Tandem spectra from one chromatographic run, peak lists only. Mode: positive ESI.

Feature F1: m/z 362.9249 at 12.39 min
      m/z    RA [%]
-------------------
  90.9792         7
 105.0331       100
 106.0373        35
 158.9700         7
 161.0178         5
 162.9935         6
 163.0761        89
 164.0786        44
 243.0947        13
 305.1971         6
 361.2152         7

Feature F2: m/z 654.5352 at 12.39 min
      m/z    RA [%]
-------------------
  89.0598         2
 125.0946         1
 133.0860         1
 264.2673         1
 283.2614         3
 284.2610         1
 309.2752         2
 327.2852         1
 337.1023       100
 338.1079        43
 338.1762         1
 339.1056         8
 366.1660         1
 651.4743         2
 651.5513        10
 651.7015         1
 652.5486         8
 654.5328        16

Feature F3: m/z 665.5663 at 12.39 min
      m/z    RA [%]
-------------------
  99.0840         7
 111.1166         6
 123.0851         7
 157.1238         6
 261.1565         6
 293.1788         6
 325.2014         7
 365.1329         9
 438.2904         8
 447.2901         6
 467.3147         6
 467.8225         7
 505.3353        13
 603.4162         6
 611.3989         7
 627.5724         6
 663.5558        50
 665.5660       100

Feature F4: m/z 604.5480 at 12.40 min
      m/z    RA [%]
-------------------
 137.0918         8
 163.0042         7
 195.0950         6
 196.1289         8
 223.0992         8
 255.2286       100
 256.2345        15
 283.2643        19
 287.1993         6
 297.2733         7
 303.1893         7
 319.1860        12
 337.0985        11
 361.2986         6
 365.1235         8
 366.1387         7
 557.4976         6
 602.5163         6

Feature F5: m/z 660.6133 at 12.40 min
      m/z    RA [%]
-------------------
  87.0369         7
 131.0875         7
 133.0846        10
 223.1563         7
 249.1127        16
 255.2302         7
 265.1398        12
 283.2656        18
 293.2785         7
 309.2762        66
 310.2807        17
 311.2935       100
 311.3354         8
 312.3012        23
 318.1772         7
 321.1732         9
 357.2957         7
 363.2012         8

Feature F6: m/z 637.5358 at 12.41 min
      m/z    RA [%]
-------------------
  99.0785         4
 226.9451         6
 227.1984        16
 255.2301        24
 264.2607         4
 267.1175         6
 283.2609        15
 284.2697         8
 325.1968         7
 337.1049         5
 338.1074         4
 365.1351        12
 524.8481         4
 525.3367         4
 634.5424         8
 635.5152         7
 635.5545        10
 637.5362       100

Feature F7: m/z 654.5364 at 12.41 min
      m/z    RA [%]
-------------------
 165.0858         1
 280.2647         1
 283.2584         2
 309.2769         3
 337.1041       100
 337.3031         1
 338.1077        31
 339.1081         8
 340.1135         1
 341.2069         1
 365.1378         1
 399.3126         1
 651.4978         1
 651.5537         8
 652.5517         4
 654.5375        19

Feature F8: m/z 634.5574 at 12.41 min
      m/z    RA [%]
-------------------
  81.0714         4
 107.0852         7
 176.9743         3
 209.0772         5
 226.9476        10
 227.1980        16
 228.2019         5
 255.2292        21
 267.1170         5
 283.2597       100
 284.2724         9
 319.1914         8
 320.2016         4
 338.1077         4
 362.9204         4
 365.1387         4
 551.0266         5
 634.5500         8

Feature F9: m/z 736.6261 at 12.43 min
      m/z    RA [%]
-------------------
 189.1634         7
 191.1089         7
 226.9489        11
 233.1533         8
 241.2168         7
 255.2299       100
 256.2389        17
 283.2616        27
 284.2547         7
 297.2753        16
 335.1843         7
 339.3939         8
 459.3407         9
 468.9778         7
 482.9748         6
 699.4748         7
 733.5715         9
 736.6301        16

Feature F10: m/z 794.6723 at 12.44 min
      m/z    RA [%]
-------------------
  90.9768        10
 109.1023        13
 117.0948        17
 177.1275        12
 226.9508        12
 255.2304        17
 257.2619        11
 269.2480        14
 283.2591        44
 291.1888        12
 311.2919       100
 312.2931        22
 334.2196        12
 338.2377        11
 482.3904        13
 561.3728        14
 792.5867        47
 794.6810        31

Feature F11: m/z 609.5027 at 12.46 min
      m/z    RA [%]
-------------------
 121.0985         3
 158.9637         5
 183.0968         2
 191.1383         3
 235.9141         3
 255.2293         3
 256.2395         7
 267.1529         4
 267.2868         2
 283.2598         2
 300.0325         3
 337.1019         6
 355.0668         3
 365.1249         4
 409.3841         3
 525.8499         2
 607.5189        22
 609.5042       100

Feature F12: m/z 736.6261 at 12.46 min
      m/z    RA [%]
-------------------
 105.0724         5
 109.1031         5
 216.9244         8
 226.9508         8
 241.2152        10
 255.2301       100
 256.2363         5
 277.1908         4
 283.2599        17
 284.2696         4
 297.2749         6
 311.2894         6
 343.1542         4
 365.1356         7
 366.1346         5
 415.9258         4
 734.5748         8
 736.6259        11

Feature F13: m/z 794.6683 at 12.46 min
      m/z    RA [%]
-------------------
 195.8037        14
 197.1313        11
 199.0957        11
 226.9474        13
 251.1891        10
 255.2273        20
 269.2553        11
 283.2631        70
 284.2625        15
 285.2664        12
 306.2469        11
 311.2907       100
 312.2994        34
 409.2720        13
 505.3293        13
 511.3090        11
 641.5193        11
 792.5925        24

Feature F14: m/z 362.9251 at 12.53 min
      m/z    RA [%]
-------------------
  77.0381         7
 105.0350       100
 106.0379        13
 158.9670         8
 163.0748        39
 164.0803        11
 243.0995        11
 268.2984         6
 348.2110         6
 361.1742         7
 361.2177         9

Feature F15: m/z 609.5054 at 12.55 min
      m/z    RA [%]
-------------------
 167.0812         2
 226.9457         2
 255.2284         4
 256.2335         3
 282.3108         2
 283.2462         2
 292.1780         2
 309.2915         2
 337.1096         3
 338.1093         2
 358.8735         2
 371.2335         2
 397.3673         2
 557.5379         2
 595.4288         2
 606.5201         3
 607.5284        18
 609.5034       100

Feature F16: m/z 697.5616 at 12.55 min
      m/z    RA [%]
-------------------
  95.0837         4
  97.1050         4
 189.1628         4
 216.9239         4
 255.2356        10
 256.2294         7
 283.2623         6
 311.2953         7
 337.1022         6
 381.1096         5
 575.5032         4
 627.4907         9
 631.4558         8
 694.5968         8
 695.5341        26
 695.5774        37
 695.9894         4
 697.5555       100

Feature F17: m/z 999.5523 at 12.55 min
      m/z    RA [%]
-------------------
 149.1072         1
 310.2771         1
 337.1042       100
 338.1071        27
 339.1098         4
 389.2428         1
 463.2534         1
 488.8680         1
 611.4930         1
 670.5755         1
 685.4387        11
 686.4390         3
 698.5194         1
 847.5878         1

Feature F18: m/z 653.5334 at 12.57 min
      m/z    RA [%]
-------------------
 195.0943         1
 255.2290         3
 256.2283         1
 277.1726         2
 283.2608         1
 317.1731         2
 337.1042       100
 337.1562         2
 338.1078        25
 339.1137         3
 340.1111         1
 651.5501         9
 651.6905         1
 653.5302        35

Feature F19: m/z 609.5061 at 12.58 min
      m/z    RA [%]
-------------------
 125.0846         2
 132.9913         2
 144.1204         2
 158.9669         4
 196.9811         2
 198.1309         2
 255.2258         2
 256.2342         4
 280.9490         2
 283.2591         5
 301.1897         2
 327.2368         2
 337.1029         2
 365.1338         5
 415.1784         2
 516.7463         2
 607.5259        16
 609.5051       100

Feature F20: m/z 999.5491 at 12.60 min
      m/z    RA [%]
-------------------
 337.1034       100
 338.1068        19
 339.1106         2
 685.4326        11
 686.4378         5
 687.4473         2

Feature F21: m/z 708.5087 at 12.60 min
      m/z    RA [%]
-------------------
 153.0888         4
 255.2319         5
 365.1364       100
 366.1374        28
 439.1975        11
 495.2635        43
 496.2691        12
 551.3253        56
 552.3254        26
 553.3337         6
 607.3895        69
 608.3995        31
 609.3970        10
 641.4357         4
 663.4542        62
 664.4532        23
 665.4521         4
 706.6134         5

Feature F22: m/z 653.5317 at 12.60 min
      m/z    RA [%]
-------------------
 167.1045         1
 183.1028         1
 255.2310         3
 256.2329         2
 283.2626         2
 317.1728         1
 337.1035       100
 338.1070        21
 339.1073         4
 516.3505         1
 651.5502        11
 653.5303        32

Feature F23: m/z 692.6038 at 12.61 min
      m/z    RA [%]
-------------------
 155.1049         5
 176.0673         4
 255.2305       100
 256.2328        14
 264.1689         5
 277.2195         4
 283.2647        27
 297.2704         7
 298.2812         4
 309.2754         4
 486.4082         4
 503.3169         5
 561.1552         4
 627.4322        10
 679.4796         5
 689.4395        12
 689.5417         5
 690.5557        15

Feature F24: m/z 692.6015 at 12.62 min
      m/z    RA [%]
-------------------
 157.1323         4
 219.0596         6
 241.2146         9
 242.2174         4
 255.2308       100
 256.2313        12
 283.2597        15
 284.2697         8
 297.2788        26
 311.2921        16
 485.3840        10
 493.3756         5
 607.3862         5
 612.4097         4
 612.4506         5
 627.4920         5
 689.4271         4
 690.5593         8

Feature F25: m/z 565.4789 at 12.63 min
      m/z    RA [%]
-------------------
  90.9783         7
  95.0821         8
 109.1022         8
 123.1305         7
 158.9679        10
 164.9197         7
 187.1306         8
 189.1621         7
 217.0794         7
 226.9494        24
 266.2071         6
 296.2953         6
 309.2740         8
 310.3092         9
 497.4050        15
 563.3857         8
 563.4651         7
 565.4800       100

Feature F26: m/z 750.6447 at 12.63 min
      m/z    RA [%]
-------------------
  95.0904         7
 173.9928         8
 204.1056         7
 207.1005         7
 213.0940         7
 226.9501         8
 255.2281        12
 261.1549         7
 269.2414         8
 283.2606       100
 284.2618        17
 311.2936        49
 390.8567         8
 485.4184         7
 685.4412        17
 747.5797        14
 748.5825        16
 748.6681        11

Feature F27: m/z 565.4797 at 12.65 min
      m/z    RA [%]
-------------------
  90.9763        20
 158.9640        12
 161.0594         5
 226.9524        16
 238.2579         6
 257.2284         6
 283.2820         6
 287.1868         5
 309.3311         6
 310.3125        12
 337.0923         7
 351.1217         7
 395.4468         5
 497.3993        12
 545.4583         4
 548.5571         6
 563.5015         8
 565.4770       100

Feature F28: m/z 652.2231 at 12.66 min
      m/z    RA [%]
-------------------
 255.2294         5
 256.2313         2
 277.1806         2
 295.1957         1
 337.1036       100
 338.1073        24
 339.1128         4
 649.5447         1
 649.5919         1
 650.5776         1

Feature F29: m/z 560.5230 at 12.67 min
      m/z    RA [%]
-------------------
  90.9770         6
 123.1112         3
 151.1037         4
 171.9948         4
 226.9289         4
 255.2303       100
 256.2323        10
 256.9258         3
 283.2642         4
 285.2804         6
 415.3434         4
 488.4181         3
 541.3939         7
 543.4106         4
 557.4930         3

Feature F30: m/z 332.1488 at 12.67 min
      m/z    RA [%]
-------------------
  77.0414         8
  92.0539         5
 105.0336        45
 106.0393         7
 138.8348         4
 149.0582       100
 150.0644        15
 212.1113         4
 240.2766         4

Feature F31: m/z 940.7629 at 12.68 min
      m/z    RA [%]
-------------------
  87.0476         8
 151.1126         6
 177.1083        10
 179.1372         7
 257.0000         7
 259.1719         6
 277.1049         7
 283.2618       100
 284.2664        20
 415.3451         6
 430.9040         8
 526.4623         8
 583.3985         6
 599.4733         7
 633.4609         6
 937.7886         7
 938.7509         7
 940.7541        40

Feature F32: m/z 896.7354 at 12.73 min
      m/z    RA [%]
-------------------
  87.0476         7
 121.1011         5
 134.0910         7
 157.1205         7
 190.0136         5
 226.9580        10
 230.1346         7
 283.2624       100
 284.2621        19
 349.2630         6
 395.3615         6
 421.3447         6
 469.2790         5
 615.4789         6
 848.6495         5
 893.7087         7
 894.7108        12
 896.7356        32

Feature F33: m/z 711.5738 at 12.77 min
      m/z    RA [%]
-------------------
 226.9553         8
 317.2090         8
 337.1029        10
 338.0899         7
 365.1327        63
 366.1391        45
 367.1409        22
 411.3193         7
 427.2805         8
 495.2696         7
 551.3270        21
 552.3243        12
 607.3926        25
 608.4028        13
 641.4509        15
 664.4575         8
 709.5648        17
 711.5688       100

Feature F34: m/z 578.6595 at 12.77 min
      m/z    RA [%]
-------------------
 158.9656         5
 267.1568         5
 282.2693         6
 283.2609         5
 318.2880         5
 322.2065         5
 337.0975        10
 339.1878         4
 349.1913         7
 366.1448         5
 389.2363         6
 404.3243         6
 425.1750         5
 463.2640         4
 559.5066         6
 575.4932         8
 576.5064        11
 578.6551       100

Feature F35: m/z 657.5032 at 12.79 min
      m/z    RA [%]
-------------------
 151.1155         8
 206.1962        10
 255.0534         8
 263.0842         7
 281.2423         7
 309.2693        15
 309.2897        15
 317.1706       100
 318.1750        33
 327.2260         8
 338.1177         8
 347.2271         8
 375.2336         7
 395.4164         7
 653.5410        12
 654.5267        48
 655.5364        18
 657.5004        52

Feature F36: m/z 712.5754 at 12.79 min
      m/z    RA [%]
-------------------
 157.1401        34
 163.1022        32
 319.2406        41
 323.3082        33
 344.2260        32
 366.1326        43
 372.2660        33
 376.9980        33
 409.3315        34
 488.9123        33
 496.2675        72
 551.3152        44
 608.3899        89
 664.4485        43
 694.6276        41
 709.5551        48
 709.5932       100
 710.6068        53

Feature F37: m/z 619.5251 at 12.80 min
      m/z    RA [%]
-------------------
  83.0872         7
 151.0937         5
 163.1571         5
 177.1111         5
 183.1017         6
 184.0889         4
 210.1413         5
 262.2474         5
 264.2647         6
 297.2715         4
 303.1873         6
 310.2787         7
 311.2941        55
 312.2907        12
 351.2186         8
 365.1351         4
 617.4860        10
 619.5236       100

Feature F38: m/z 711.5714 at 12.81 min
      m/z    RA [%]
-------------------
 283.2552        11
 317.2060         8
 337.1094         8
 365.1330        47
 366.1348        35
 367.1441        14
 495.2602        14
 496.2581        13
 551.3267        16
 552.3280         9
 607.3935         7
 641.4505         9
 663.4494        21
 664.4453         9
 665.4626         9
 693.6257         8
 709.5648        16
 711.5742       100

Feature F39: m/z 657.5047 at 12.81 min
      m/z    RA [%]
-------------------
 109.1005         5
 216.9189         5
 227.9507         5
 246.9592         5
 283.2617         6
 309.2736         6
 311.2916         7
 317.1720       100
 318.1760        32
 339.1041         5
 340.1027         7
 375.2495         6
 589.5029         6
 653.5393         7
 654.5325        44
 655.5327        15
 655.5984         5
 657.5029        34

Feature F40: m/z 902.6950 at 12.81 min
      m/z    RA [%]
-------------------
 121.1222        14
 205.1936        14
 217.1624        13
 219.1743        13
 323.2277        12
 329.2126        12
 329.2717        14
 365.1418        18
 414.2339        13
 435.3562        13
 617.4980        18
 763.4169        14
 838.6672        32
 898.7368        16
 899.6946        21
 899.7490        15
 900.6885        21
 902.6975       100

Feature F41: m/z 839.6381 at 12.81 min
      m/z    RA [%]
-------------------
 115.0756        33
 117.0916        22
 159.0983        13
 175.1322        21
 178.1164        13
 233.1728        23
 273.1850        13
 311.2915        40
 484.8330        12
 505.3293        22
 572.7155        14
 680.6116        17
 819.6528        15
 835.6904        22
 836.7144        47
 837.6439        18
 837.7239        34
 839.6454       100

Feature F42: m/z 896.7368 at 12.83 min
      m/z    RA [%]
-------------------
 109.1029         4
 118.0936         3
 181.1996         5
 183.1399         4
 215.1491         4
 239.1473         4
 283.2631       100
 284.2655        21
 315.2841         3
 415.3380         8
 420.8853         4
 569.4300         3
 583.3919         3
 893.6793         4
 893.7374         4
 894.6436         4
 894.7236         5
 896.7373        28

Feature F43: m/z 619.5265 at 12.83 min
      m/z    RA [%]
-------------------
  81.0686         8
  95.0966        10
 163.1431        10
 189.0490         9
 195.1237         9
 209.1085        11
 255.2316        27
 281.2443        12
 282.2550        10
 295.8906         8
 310.2808        11
 311.2923        79
 312.2985        34
 313.2962        12
 450.0880         9
 549.4254        10
 617.4643        14
 619.5233       100

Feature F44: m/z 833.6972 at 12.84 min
      m/z    RA [%]
-------------------
  87.0403         8
 139.1123         9
 170.1526         6
 186.1261         6
 205.1758         7
 309.2729        14
 311.2914        14
 354.3188         7
 413.3210         6
 547.4097         9
 548.4076         9
 549.4230        35
 550.4263        19
 764.5960         7
 830.6619        10
 831.5717         8
 831.6683        24
 833.6942       100

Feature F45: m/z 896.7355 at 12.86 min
      m/z    RA [%]
-------------------
 111.1205         3
 115.0718         3
 226.9534         5
 227.2368         4
 271.2651         4
 283.2617       100
 284.2651        14
 289.2399         4
 327.2875         6
 415.3427         5
 447.2897         3
 465.3787         3
 521.4084         4
 601.4172         3
 893.7212         5
 894.6823         6
 894.7465         5
 896.7374        39

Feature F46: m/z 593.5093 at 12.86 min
      m/z    RA [%]
-------------------
  97.1018         4
 165.0616         3
 191.1434         5
 226.9500         3
 265.0712         4
 283.1642         4
 295.1946         4
 309.1375         3
 411.3523         4
 415.2758         3
 447.2924         3
 558.5294         4
 578.5718         4
 590.5690         3
 591.4035         3
 591.4865         6
 593.5072       100

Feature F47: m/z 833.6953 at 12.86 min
      m/z    RA [%]
-------------------
  97.0674         7
 119.0866         7
 133.0892         8
 139.1198         8
 175.1310        10
 221.1514         6
 239.2530         7
 311.2917        46
 320.3062         6
 421.3624         7
 548.4221         8
 549.4248        32
 550.4276        22
 631.4621        11
 674.5256         7
 831.6071         8
 831.6821        28
 833.6964       100

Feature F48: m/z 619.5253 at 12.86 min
      m/z    RA [%]
-------------------
  90.9789         7
 103.0604         7
 127.1098         8
 158.9665         6
 170.9679         6
 264.2623         9
 275.1588         9
 285.2704         8
 307.1194         7
 307.1401         7
 311.2923        90
 312.2984        20
 365.1310        13
 506.0368         6
 617.3395        11
 617.4618        10
 617.5116         6
 619.5230       100

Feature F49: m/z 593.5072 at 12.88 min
      m/z    RA [%]
-------------------
 192.1098         3
 210.9919         5
 215.1492         4
 268.2928         7
 283.1687         7
 284.2708        11
 310.3115         6
 320.8569         4
 323.1602         3
 335.2477         6
 337.1002         7
 356.3548         4
 394.9371         4
 524.6742         4
 528.4515         3
 591.4240         4
 591.5016         6
 593.5091       100

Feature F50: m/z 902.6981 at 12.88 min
      m/z    RA [%]
-------------------
 159.1168        17
 189.1213        14
 216.9175        15
 265.2030        16
 284.2629        16
 337.1059        17
 401.2669        17
 412.3665        14
 435.3188        13
 587.5559        15
 617.3215        13
 758.5109        13
 838.6443        17
 899.6380        14
 899.7408        29
 900.6699        20
 900.7764        13
 902.7034       100

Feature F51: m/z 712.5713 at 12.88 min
      m/z    RA [%]
-------------------
 109.1015         8
 124.0878        17
 147.0054        10
 223.1262         9
 289.0983        12
 337.1058        15
 338.1130         8
 366.1350        15
 397.2534         9
 401.2350        39
 402.2329        16
 455.2571         8
 642.4542        10
 687.1252         8
 709.5815        25
 710.0098        10
 710.5952        21
 712.5734       100

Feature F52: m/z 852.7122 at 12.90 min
      m/z    RA [%]
-------------------
 133.0873         6
 177.1108         5
 184.0770         5
 283.1808         6
 283.2610       100
 284.2648        30
 309.2699         6
 327.3240         5
 337.1046         6
 415.3415         8
 437.2610         5
 565.4321         8
 764.5127         5
 835.6931         5
 849.6245         7
 849.6779        12
 850.7026        11
 852.7146        54

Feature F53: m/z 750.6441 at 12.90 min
      m/z    RA [%]
-------------------
 133.0947         7
 158.9641         7
 159.1143         9
 226.9539        13
 255.2295         8
 269.2480        13
 283.2630        54
 283.3075         7
 284.2730         8
 311.2947       100
 312.2980        21
 313.2978         7
 351.2241        11
 496.3334         7
 747.5820        17
 748.5856        12
 748.6494         9
 750.6381         8

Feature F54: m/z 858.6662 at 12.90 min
      m/z    RA [%]
-------------------
 105.0675        19
 135.1217        20
 183.1141        23
 226.9505        27
 229.1959        20
 233.1703        38
 420.8799        21
 425.3875        18
 438.2854        23
 467.3031        26
 496.3265        19
 526.4535        29
 563.3751        20
 661.4731        19
 678.5948        23
 854.7338        18
 855.7156        44
 858.6660       100

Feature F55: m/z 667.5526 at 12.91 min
      m/z    RA [%]
-------------------
 133.0857        10
 158.9608        15
 188.1001        10
 226.9445        11
 227.9849         9
 264.2651        10
 269.2582         9
 282.2851        10
 289.2211         9
 300.3204         9
 311.2892         9
 337.1070        17
 365.1331        12
 597.4996        10
 664.5582        12
 664.6041        10
 665.5629        41
 667.5464       100

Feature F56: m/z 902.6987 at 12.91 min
      m/z    RA [%]
-------------------
 113.0965        26
 138.0991        31
 216.9208        45
 226.9530        30
 283.2526        33
 284.2634       100
 365.1387        80
 381.2002        27
 617.4958        36
 642.4370        29
 647.4677        27
 838.6354        75
 898.7527        44
 899.6216        43
 899.6826        45
 899.7326        30
 900.7109        43
 900.7586        32

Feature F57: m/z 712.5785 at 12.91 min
      m/z    RA [%]
-------------------
 135.1128        23
 165.1328        13
 179.1086        21
 233.0798        16
 343.2163        13
 366.1363        42
 367.1469        53
 401.2321       100
 402.2251        23
 422.2014        18
 434.9391        13
 471.3594        15
 493.6561        14
 495.2719        14
 649.4407        14
 709.5985        24
 710.5649        17
 712.5776        96

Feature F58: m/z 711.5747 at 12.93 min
      m/z    RA [%]
-------------------
 119.0946        10
 161.1314        11
 167.1078        14
 226.9556        11
 233.0732        15
 317.2054        12
 365.1369        69
 366.1389        53
 367.1361        14
 367.2368         9
 368.1376        14
 401.2277        35
 402.2246        10
 403.2544        13
 664.4701        10
 708.5518         9
 709.5704        37
 711.5734       100

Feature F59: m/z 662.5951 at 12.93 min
      m/z    RA [%]
-------------------
 133.0866        10
 195.1295         6
 226.9518        19
 255.2344        14
 269.2437        17
 278.1667         6
 283.2598       100
 284.2629         8
 294.1099         5
 297.2795         7
 311.2941        31
 312.3008        11
 338.1033         6
 347.2190         6
 383.1208         6
 551.3138         7
 647.5810         6
 660.5165         6

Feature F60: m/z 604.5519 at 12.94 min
      m/z    RA [%]
-------------------
  93.0715         3
 133.0936         3
 136.1250         4
 147.0823         4
 196.0617         3
 207.1372         3
 209.0754         4
 255.2316       100
 256.2369        19
 261.1507         7
 283.2642        11
 291.1906         5
 297.2761         7
 298.0079         3
 298.2842         4
 303.9341         3
 365.1382        14
 549.4850         3

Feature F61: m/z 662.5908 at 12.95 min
      m/z    RA [%]
-------------------
 121.0993         8
 124.1003         7
 175.1335         6
 255.2345        18
 269.2480        18
 283.2608       100
 284.2626        18
 285.2744         8
 311.2958        19
 312.3083        10
 337.1060         6
 351.1212         8
 351.1835         7
 351.2070         7
 416.2376         6
 468.0438         7
 659.5247        10
 660.5168         7

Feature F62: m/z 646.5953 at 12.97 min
      m/z    RA [%]
-------------------
  99.0542         9
 105.0709         8
 134.0867         9
 149.0600         8
 241.2196        13
 251.1328         8
 255.2300        26
 283.2686        63
 284.2642        11
 285.2776        14
 297.2774        45
 298.2885         9
 301.2809         9
 333.2271         9
 335.2009         8
 337.1053       100
 339.3286         8
 443.3612         9

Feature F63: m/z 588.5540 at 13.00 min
      m/z    RA [%]
-------------------
 149.0209         5
 150.1335         5
 177.1602         6
 203.1846         7
 217.0774         5
 225.2242         7
 233.0243         6
 247.0331         9
 249.1107         5
 255.0729         5
 277.1762         5
 283.2605       100
 284.2610        22
 285.2732         6
 337.1004        16
 365.1515         6
 451.1949         9
 586.5091         8

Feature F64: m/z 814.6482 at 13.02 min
      m/z    RA [%]
-------------------
 117.0920        11
 139.1157        18
 187.1467        12
 191.1787        11
 226.9547        14
 231.2169        15
 233.1692        13
 245.2414        16
 259.2064        11
 302.2125        14
 337.1088        17
 531.4136        51
 532.4053        18
 636.5844        24
 637.5898        20
 654.6087        14
 811.6266        18
 814.6403       100

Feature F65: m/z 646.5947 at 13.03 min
      m/z    RA [%]
-------------------
 107.0903        10
 149.0610        10
 177.1637         8
 237.1441        12
 239.1228         8
 242.8504         8
 255.2280        48
 283.2638        39
 297.2740        26
 298.2798        14
 307.0926         9
 311.2894        29
 331.1899         8
 337.1038       100
 338.2267         8
 339.3220         8
 367.2785         8
 644.9573        11

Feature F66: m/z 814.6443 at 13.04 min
      m/z    RA [%]
-------------------
 117.0930        10
 175.1302        12
 226.9487        19
 233.1653        11
 283.2603        34
 292.2076        10
 299.2643        11
 531.4095        31
 533.4357        10
 534.4500        13
 636.5869        13
 637.5952        10
 654.5703        12
 654.6080        10
 749.6376        11
 811.6649        12
 812.6525        17
 814.6459       100

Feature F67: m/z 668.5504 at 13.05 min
      m/z    RA [%]
-------------------
  95.0477        10
 158.9734         9
 216.9241        27
 226.9509        31
 227.1241         9
 255.2234         9
 301.1749        10
 323.1914        11
 365.1375        11
 415.9164        10
 464.9705        10
 527.3528         9
 593.9070        13
 665.5021        12
 665.5618        43
 666.2932        10
 666.5702        28
 668.5521       100

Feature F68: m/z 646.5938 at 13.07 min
      m/z    RA [%]
-------------------
 149.0606         5
 151.1082         4
 239.1580         4
 251.1232         3
 253.2456         4
 255.2275         9
 256.2542         4
 269.2552         6
 270.2523         4
 283.2130         5
 283.2620        22
 297.2719        10
 298.2815         6
 337.1028       100
 365.1488         5
 493.9932         4
 580.5864         4
 644.5298         4

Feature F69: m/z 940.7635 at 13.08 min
      m/z    RA [%]
-------------------
  90.0629         5
 125.1090         5
 127.1480         5
 133.0850         5
 135.1170         4
 183.2110         7
 217.1201         6
 271.2728         4
 272.2717         5
 283.2608       100
 284.2628        17
 327.1958         5
 362.9211         4
 430.9224         8
 937.7130         6
 937.7747         7
 938.7091         6
 940.7629        51

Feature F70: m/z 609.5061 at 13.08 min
      m/z    RA [%]
-------------------
  85.1117         3
 124.0878         4
 213.1582         3
 226.9468         7
 255.2301         3
 257.2281         4
 267.1511         7
 294.8846         4
 337.0708         3
 337.0999        10
 337.8708         5
 365.1377         3
 436.2944         4
 463.2713         3
 539.6020         3
 606.4548         3
 607.5222        38
 609.5051       100

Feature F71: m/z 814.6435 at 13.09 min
      m/z    RA [%]
-------------------
 115.0818        13
 135.1183         9
 157.1200        10
 175.1293        22
 234.1754         9
 280.2614        17
 285.2713        10
 308.2359        11
 377.3311        12
 531.4221        12
 533.4268        10
 636.5906        24
 637.6028         9
 654.6360         8
 811.6093         9
 811.6772        14
 812.6382        12
 814.6460       100

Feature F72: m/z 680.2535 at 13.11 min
      m/z    RA [%]
-------------------
 337.1037        48
 338.1063        11
 339.1061         1
 365.1346       100
 366.1369        24
 367.1410         4

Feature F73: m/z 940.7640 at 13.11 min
      m/z    RA [%]
-------------------
 177.1146         7
 183.2110         5
 226.9444         6
 227.1648         4
 279.1890         4
 283.2616       100
 284.2640        23
 309.2692         4
 327.2851         5
 415.3379         9
 503.2834         4
 632.8961         4
 671.5598         4
 703.8623         4
 937.7073         4
 937.7629         4
 938.7296         4
 940.7604        66

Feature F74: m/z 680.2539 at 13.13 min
      m/z    RA [%]
-------------------
 337.1033        48
 338.1076         8
 339.1063         2
 365.1350       100
 366.1392        22
 367.1413         4

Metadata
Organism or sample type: Homo sapiens
Instrument: maXis
Study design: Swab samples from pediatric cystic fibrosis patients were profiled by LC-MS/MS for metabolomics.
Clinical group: pediatric cystic fibrosis
Method: maXis LC-MS/MS
Project: Pediatric CF samples
